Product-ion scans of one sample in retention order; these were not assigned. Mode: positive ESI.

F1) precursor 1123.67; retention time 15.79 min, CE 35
863.51 26
994.63 69
995.65 29
1037.64 30
1038.59 28
1065.64 999
1066.62 586
1067.61 158
1095.66 32
1096.59 25
1105.66 204
1106.67 146
1107.60 47

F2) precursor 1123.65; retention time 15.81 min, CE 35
863.43 33
994.56 70
995.57 47
1037.61 31
1038.65 28
1065.62 999
1066.66 635
1067.75 162
1095.65 26
1105.64 224
1106.66 138
1107.75 67

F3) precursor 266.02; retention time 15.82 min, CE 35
249.01 999

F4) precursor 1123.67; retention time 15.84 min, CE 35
863.47 27
994.55 66
995.63 44
1037.63 40
1038.66 29
1065.66 999
1066.67 612
1067.66 191
1095.61 34
1096.71 26
1105.71 255
1106.66 148
1107.71 59

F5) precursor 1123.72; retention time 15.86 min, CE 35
994.63 63
995.67 40
1037.65 34
1038.66 24
1065.60 999
1066.61 665
1067.59 193
1095.74 30
1105.64 235
1106.64 147
1107.75 52

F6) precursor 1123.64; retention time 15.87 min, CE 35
863.45 22
994.59 70
995.61 44
1037.73 31
1061.69 20
1065.69 999
1066.65 665
1067.75 163
1095.60 31
1096.70 21
1105.74 240
1106.70 169
1107.74 45

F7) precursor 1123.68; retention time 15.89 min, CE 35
863.48 32
994.54 80
995.58 40
1037.68 33
1065.61 999
1066.62 645
1067.74 186
1095.56 37
1105.63 214
1106.65 140
1107.72 61

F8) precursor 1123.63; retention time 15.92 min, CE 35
863.48 22
994.52 77
995.54 37
1037.68 33
1038.77 21
1065.56 999
1066.66 599
1067.71 201
1095.58 29
1096.78 22
1105.62 251
1106.64 150
1107.74 46

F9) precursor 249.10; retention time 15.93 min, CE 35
100.94 58
114.97 336
116.25 20
117.09 111
173.00 999
174.26 52
175.09 57
231.10 44

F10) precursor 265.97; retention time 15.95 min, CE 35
249.06 999

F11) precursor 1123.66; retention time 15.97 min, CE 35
863.40 26
864.36 24
994.57 77
995.53 42
1037.73 34
1038.64 23
1065.64 999
1066.66 587
1067.67 163
1095.65 41
1096.72 24
1105.62 231
1106.61 164
1107.65 43

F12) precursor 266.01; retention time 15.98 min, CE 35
249.05 999

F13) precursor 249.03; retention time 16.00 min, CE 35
101.02 64
114.95 330
116.97 109
172.99 999
174.06 33
175.07 69
231.12 54

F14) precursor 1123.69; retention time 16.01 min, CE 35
863.47 26
994.58 65
995.58 55
1037.62 35
1038.62 29
1065.67 999
1066.62 604
1067.71 197
1095.69 31
1096.62 33
1105.67 251
1106.68 156
1107.79 60

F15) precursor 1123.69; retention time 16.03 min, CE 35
994.59 63
995.55 34
1037.64 40
1065.64 999
1066.65 539
1067.74 192
1095.62 27
1105.67 205
1106.68 140
1107.78 43

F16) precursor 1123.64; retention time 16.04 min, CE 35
994.61 63
995.65 39
1037.63 32
1038.63 27
1065.60 999
1066.59 650
1067.67 188
1095.57 38
1105.68 260
1106.60 170
1107.72 51

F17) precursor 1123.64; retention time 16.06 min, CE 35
863.56 28
994.67 69
995.62 40
1037.58 36
1038.70 31
1065.59 999
1066.60 646
1067.62 210
1095.56 40
1096.60 22
1105.65 250
1106.63 140
1107.66 51

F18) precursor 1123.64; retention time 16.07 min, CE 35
863.48 29
994.57 88
995.64 53
1037.70 39
1038.68 27
1065.61 999
1066.62 563
1067.71 167
1095.65 35
1105.62 209
1106.63 154
1107.72 46

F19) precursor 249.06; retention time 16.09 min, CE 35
100.95 60
114.99 327
117.04 112
173.01 999
174.20 29
175.12 68
231.14 43

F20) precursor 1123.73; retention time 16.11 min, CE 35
863.44 30
994.59 91
995.63 49
1037.60 37
1038.66 23
1065.58 999
1066.61 600
1067.73 211
1095.60 32
1096.64 30
1105.63 226
1106.63 155
1107.67 47

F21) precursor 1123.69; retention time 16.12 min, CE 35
863.49 33
994.58 70
995.66 50
1037.66 47
1038.67 35
1065.66 999
1066.63 612
1067.74 203
1095.71 30
1096.72 21
1105.71 212
1106.69 146
1107.69 48

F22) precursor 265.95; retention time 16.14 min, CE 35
163.04 23
180.14 61
248.43 153
249.10 999

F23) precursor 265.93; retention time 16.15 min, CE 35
162.96 47
180.01 90
247.05 22
248.36 177
249.22 999

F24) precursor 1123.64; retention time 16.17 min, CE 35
863.49 31
898.60 21
994.63 88
995.61 38
1037.56 36
1038.63 21
1061.76 21
1065.58 999
1066.63 620
1067.64 170
1095.55 29
1096.59 20
1105.62 250
1106.62 161
1107.77 56

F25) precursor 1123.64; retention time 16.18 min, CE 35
863.43 36
994.57 83
995.60 49
1037.63 41
1065.61 999
1066.65 664
1067.58 197
1095.87 47
1096.81 21
1105.66 270
1106.70 176
1107.74 45

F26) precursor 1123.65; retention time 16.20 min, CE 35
863.39 26
994.67 83
995.65 40
1037.74 28
1038.63 31
1065.58 999
1066.62 644
1067.63 200
1095.63 36
1096.67 21
1105.65 249
1106.68 151
1107.69 42

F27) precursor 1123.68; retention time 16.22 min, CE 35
863.58 25
994.61 78
995.56 38
1037.66 35
1038.69 28
1065.66 999
1066.67 599
1067.66 157
1095.57 32
1096.71 25
1105.64 237
1106.66 119
1107.64 54

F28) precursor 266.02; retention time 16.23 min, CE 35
145.04 164
162.36 95
163.07 389
164.11 29
180.11 999
180.99 73
220.80 69
224.60 98
238.14 22
247.54 106
248.27 960
249.21 889

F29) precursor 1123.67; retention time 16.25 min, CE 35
863.49 24
994.55 63
995.56 49
1037.71 39
1038.63 29
1065.65 999
1066.65 576
1067.62 199
1095.57 38
1096.73 22
1105.69 237
1106.67 161
1107.58 58

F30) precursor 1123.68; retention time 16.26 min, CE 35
994.61 76
995.57 32
1037.60 26
1038.64 24
1065.67 999
1066.61 577
1067.61 209
1095.64 41
1096.65 22
1105.66 223
1106.70 163
1107.78 51

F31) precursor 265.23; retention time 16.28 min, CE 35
84.91 27
144.98 154
162.93 454
163.93 22
180.07 999
181.16 49
221.05 50
248.06 981
249.16 66

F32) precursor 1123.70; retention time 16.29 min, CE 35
898.52 22
994.69 79
995.69 42
1037.68 27
1038.63 27
1065.64 999
1066.60 616
1067.59 204
1095.73 33
1096.72 30
1105.66 268
1106.67 161
1107.71 42

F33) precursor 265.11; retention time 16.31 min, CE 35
126.98 23
144.91 156
162.36 34
162.98 418
163.86 24
180.15 939
181.09 36
220.84 28
248.06 999
249.14 65

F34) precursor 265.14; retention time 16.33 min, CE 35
85.01 23
144.87 162
162.85 448
163.81 24
180.06 994
181.11 54
220.89 60
247.15 59
248.15 999
249.25 78

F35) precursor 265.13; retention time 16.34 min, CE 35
145.02 190
162.89 437
163.89 24
180.07 999
181.14 56
220.93 56
248.06 904
249.16 74

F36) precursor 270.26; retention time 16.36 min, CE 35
185.06 359
212.01 37
243.11 999
244.25 125

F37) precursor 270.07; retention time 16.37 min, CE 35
185.00 342
186.08 34
212.04 35
243.11 999
243.99 91

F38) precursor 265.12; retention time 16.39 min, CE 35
144.92 164
162.93 443
164.00 28
180.14 999
181.15 33
220.96 44
248.08 979
249.05 67

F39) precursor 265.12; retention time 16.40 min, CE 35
145.02 163
162.89 426
180.02 951
181.11 44
220.85 69
248.02 999
249.09 80

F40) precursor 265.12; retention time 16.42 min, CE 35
144.97 175
162.88 466
163.88 22
180.03 999
181.11 49
220.83 60
248.09 972
249.22 112

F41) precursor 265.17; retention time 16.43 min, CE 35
145.11 159
162.90 409
163.96 21
180.00 999
180.99 58
220.76 52
248.04 971
249.13 92

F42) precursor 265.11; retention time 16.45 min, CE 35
145.03 136
162.87 483
164.06 23
180.04 942
181.09 33
220.92 52
248.02 999
249.22 76

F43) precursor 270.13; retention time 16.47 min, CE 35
185.06 377
186.12 45
243.20 999
244.22 93

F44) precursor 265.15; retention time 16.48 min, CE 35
84.95 22
126.99 21
145.09 122
162.92 435
180.00 999
181.08 48
220.86 51
248.04 924
249.10 68

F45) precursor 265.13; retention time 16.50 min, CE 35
126.94 23
145.03 171
162.31 44
162.94 419
180.06 999
181.14 28
220.85 50
248.06 975
249.12 58

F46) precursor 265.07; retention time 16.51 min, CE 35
145.00 135
162.85 459
179.99 979
181.11 43
220.76 48
248.09 999
249.12 66

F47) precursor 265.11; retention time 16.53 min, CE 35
85.06 26
145.03 130
162.84 466
180.04 912
181.10 33
220.84 53
248.07 999
249.00 65

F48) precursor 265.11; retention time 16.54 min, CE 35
145.02 169
162.91 439
163.98 20
180.07 999
181.17 28
220.89 60
248.07 985
249.19 71

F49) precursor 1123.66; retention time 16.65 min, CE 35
863.58 25
994.54 58
995.55 57
1037.61 28
1038.55 23
1065.65 999
1066.67 610
1067.73 202
1095.72 36
1105.68 250
1106.74 160
1107.70 48

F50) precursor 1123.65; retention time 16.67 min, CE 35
863.41 28
994.54 66
995.60 56
1037.51 29
1038.54 25
1061.75 21
1065.60 999
1066.64 671
1067.63 191
1095.66 34
1105.66 247
1106.72 165
1107.69 40

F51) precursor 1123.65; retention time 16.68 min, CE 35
863.46 27
994.58 93
995.67 39
996.64 22
1037.68 38
1038.62 28
1065.65 999
1066.64 635
1067.71 216
1095.66 39
1096.74 21
1105.66 222
1106.63 158
1107.72 66

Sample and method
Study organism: Lotus japonicus
Mass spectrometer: LTQ-FT (Thermo Fisher Scientific)
Sample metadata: tissue: flower; ecotype: MG-20; organism: Lotus japonicus
Title: Metabolic profiling of flavonoids in Lotus japonicus
Repository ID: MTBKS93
